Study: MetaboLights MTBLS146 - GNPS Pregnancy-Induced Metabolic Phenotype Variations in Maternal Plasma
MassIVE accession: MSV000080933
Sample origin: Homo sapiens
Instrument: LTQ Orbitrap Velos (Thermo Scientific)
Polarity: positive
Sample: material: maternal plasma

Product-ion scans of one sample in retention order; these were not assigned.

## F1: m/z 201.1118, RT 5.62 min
111.1053:28 129.0719:96 147.0642:5 169.0056:5 183.1143:100

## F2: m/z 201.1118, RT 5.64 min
111.1097:27 129.0921:100 147.0919:6 169.0249:6 183.1467:96

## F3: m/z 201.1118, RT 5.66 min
101.0967:4 111.1092:30 129.0232:99 147.0490:6 168.9977:5 183.0654:100

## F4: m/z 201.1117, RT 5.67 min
111.0962:28 129.0916:95 147.0993:7 183.0763:100

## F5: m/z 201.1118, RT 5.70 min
111.1024:29 129.0793:91 147.1173:7 168.9741:6 183.1158:100

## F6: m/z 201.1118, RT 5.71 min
111.0965:31 129.0919:100 147.0660:7 169.0345:5 183.0975:100

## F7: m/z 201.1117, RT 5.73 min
111.0877:30 129.0704:100 147.0630:8 169.0377:6 183.1038:98

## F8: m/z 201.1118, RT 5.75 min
111.0911:29 129.0854:99 147.0944:7 169.0352:5 183.1303:100

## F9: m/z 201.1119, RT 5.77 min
111.0637:27 129.0660:98 147.1758:7 169.0219:5 183.0874:100

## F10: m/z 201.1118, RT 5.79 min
101.0508:4 111.0838:31 129.0729:100 147.0484:7 154.9948:4 168.9957:6 173.0631:4 183.0800:100

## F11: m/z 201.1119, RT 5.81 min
111.1054:30 129.0898:93 147.0494:6 169.0838:5 183.1170:100

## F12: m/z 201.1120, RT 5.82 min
111.0878:30 129.0919:97 147.0657:6 168.9926:5 183.0760:100

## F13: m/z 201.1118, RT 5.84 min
101.0869:4 111.0887:29 129.0343:97 147.0980:6 169.0188:4 183.0556:100

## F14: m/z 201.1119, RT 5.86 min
111.0923:32 129.0790:100 147.0711:7 169.0138:5 183.0835:99

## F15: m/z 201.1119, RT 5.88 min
101.1302:4 111.1063:30 129.0653:98 147.0818:8 169.0328:5 183.1010:100

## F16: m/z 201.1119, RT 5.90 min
101.1337:4 111.1316:27 129.0910:95 147.1082:7 169.0644:4 183.1129:100

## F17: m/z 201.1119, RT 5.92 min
111.0942:29 129.0936:100 147.1015:6 169.0382:4 183.1010:89

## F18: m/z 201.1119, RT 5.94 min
101.0930:4 111.0931:28 129.0591:89 147.0423:7 169.0046:4 183.0979:100

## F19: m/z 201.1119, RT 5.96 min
111.0829:30 129.0791:100 147.0451:8 168.9971:6 183.0670:100

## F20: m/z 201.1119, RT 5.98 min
101.1253:4 111.1052:31 129.0797:100 147.0822:7 169.0565:5 183.1196:100

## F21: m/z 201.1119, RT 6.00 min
101.0986:4 111.1166:33 129.0961:100 147.0819:7 169.0633:5 183.1173:100

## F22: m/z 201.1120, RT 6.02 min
101.0884:4 111.0862:30 129.0621:98 147.0893:7 169.1075:4 183.0984:100

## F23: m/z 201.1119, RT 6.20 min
111.1360:30 129.1016:95 147.0815:7 169.0357:4 183.1370:100

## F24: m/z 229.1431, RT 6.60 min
111.0737:6 129.1017:34 147.0696:41 193.1303:11 211.1196:100

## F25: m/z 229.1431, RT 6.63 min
83.1195:5 111.0863:7 129.1012:38 147.0697:44 193.1044:12 211.1129:100

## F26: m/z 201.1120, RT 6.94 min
111.0920:30 129.1013:100 147.0634:7 169.0364:7 183.1195:100

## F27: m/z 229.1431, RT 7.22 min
111.1073:6 129.1033:35 141.1434:4 147.0752:42 193.1379:11 211.1421:100

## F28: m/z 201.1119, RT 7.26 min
111.0681:30 129.0599:97 147.0738:6 169.0012:7 183.0502:100

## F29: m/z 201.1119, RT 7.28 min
111.1227:31 129.0619:100 169.0506:8 183.1141:98

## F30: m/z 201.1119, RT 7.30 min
101.1305:4 111.0586:27 129.0573:100 147.1228:7 168.9735:7 183.0998:97

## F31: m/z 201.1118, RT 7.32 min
101.1134:4 111.0975:28 129.0729:93 147.0894:6 169.0116:7 183.1062:100

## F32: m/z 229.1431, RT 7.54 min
83.1188:4 111.1152:6 129.1035:35 147.0821:41 193.1244:13 211.1348:100

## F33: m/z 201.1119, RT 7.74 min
101.0852:5 111.0750:31 129.0593:97 147.0779:7 168.9731:8 183.0699:100

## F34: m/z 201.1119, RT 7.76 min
111.0706:28 129.0566:97 147.0404:6 169.0051:7 183.0791:100

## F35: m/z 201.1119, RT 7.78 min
101.1168:5 111.0721:31 129.0553:100 147.0578:7 169.0186:7 183.0913:100

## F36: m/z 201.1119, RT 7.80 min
111.0887:29 129.0610:95 147.0594:7 168.9916:7 183.1064:100

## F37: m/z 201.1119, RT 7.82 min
111.1025:29 129.0947:99 147.0806:8 169.0651:6 183.1082:100

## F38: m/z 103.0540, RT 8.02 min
71.0021:11 73.0753:4 74.0990:9 85.0638:100 86.1176:6

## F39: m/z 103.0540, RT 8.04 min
56.0843:5 60.0915:6 71.0696:11 74.9822:8 85.0409:100 86.1052:5

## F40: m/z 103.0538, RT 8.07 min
70.0905:28 72.9818:68 85.9855:100 92.9262:39

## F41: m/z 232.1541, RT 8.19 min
85.0453:81 173.0956:100 189.1103:11

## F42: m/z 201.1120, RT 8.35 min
111.0994:27 129.0660:92 147.0360:6 155.0546:6 169.0112:7 183.1001:100

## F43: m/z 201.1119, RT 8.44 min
101.0875:4 111.0717:30 129.0777:96 147.0277:7 155.0040:10 169.0068:7 170.9691:5 183.0650:100

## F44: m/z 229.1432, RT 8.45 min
111.0763:7 129.1016:35 141.0727:5 147.0714:45 193.1111:12 211.0990:100

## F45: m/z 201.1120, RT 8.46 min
111.0756:27 129.0587:92 147.1362:6 155.0538:10 169.0316:8 171.0674:5 183.0801:100

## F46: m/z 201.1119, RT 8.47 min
111.1044:28 129.0491:96 147.0852:6 155.0534:9 169.0488:7 170.9954:4 183.1017:100

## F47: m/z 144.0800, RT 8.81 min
86.0688:8 88.0771:13 99.9168:19 101.0322:34 103.0374:5 111.0937:16 112.0709:100 112.9977:5 116.0871:47 117.1191:85 118.1551:15 126.0998:53 127.1409:75

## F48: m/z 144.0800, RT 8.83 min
86.0994:5 100.0078:5 101.0323:12 111.1082:5 112.0988:70 113.9566:10 115.0063:9 116.1590:27 117.0886:45 127.0945:100

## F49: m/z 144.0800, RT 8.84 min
84.9748:9 98.9996:15 101.0228:8 102.0266:9 112.0202:19 118.1490:6 126.0661:11 127.0543:100

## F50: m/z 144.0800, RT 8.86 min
101.0423:15 102.0206:8 112.1345:44 114.1461:6 116.1204:11 127.0793:100 128.0535:8

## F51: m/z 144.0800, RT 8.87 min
84.9980:6 101.0276:8 116.1489:11 117.1359:72 126.1224:20 127.1662:100

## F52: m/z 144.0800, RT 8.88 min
98.1219:11 101.0386:7 126.0702:14 127.0956:100

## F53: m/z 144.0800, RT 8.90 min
86.1199:11 101.0476:11 102.0142:8 111.0563:6 117.1461:35 126.1206:7 127.0243:100

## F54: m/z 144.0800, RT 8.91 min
85.0855:4 99.0783:22 116.1528:10 117.1390:16 126.1379:9 127.0732:100 130.1429:6

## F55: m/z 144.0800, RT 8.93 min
101.0235:7 117.1368:10 126.1357:17 127.0884:100

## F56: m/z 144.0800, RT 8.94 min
85.0935:6 100.9870:7 112.0760:24 116.1414:11 117.1462:8 126.1180:8 127.0690:100

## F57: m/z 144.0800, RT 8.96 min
99.0710:24 100.9901:12 112.0552:26 116.1229:6 126.1528:14 127.0703:100

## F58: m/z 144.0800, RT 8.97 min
84.0830:16 98.0964:22 99.0229:34 100.0297:4 100.9861:11 102.0827:5 111.1016:4 112.1414:29 115.0132:4 116.0949:14 126.0430:13 127.0727:100

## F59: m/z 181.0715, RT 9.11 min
124.0711:100 125.0424:6 135.0780:15 149.0153:12 163.0697:26

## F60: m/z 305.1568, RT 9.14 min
191.0949:10 205.1510:15 217.0710:10 227.2672:8 245.2186:9 247.2011:14 259.1631:77 260.2007:34 261.1516:57 262.2852:11 263.1442:14 273.1210:64 274.9724:9 277.1118:15 286.1902:10 287.2210:100 288.1884:16 290.2152:11
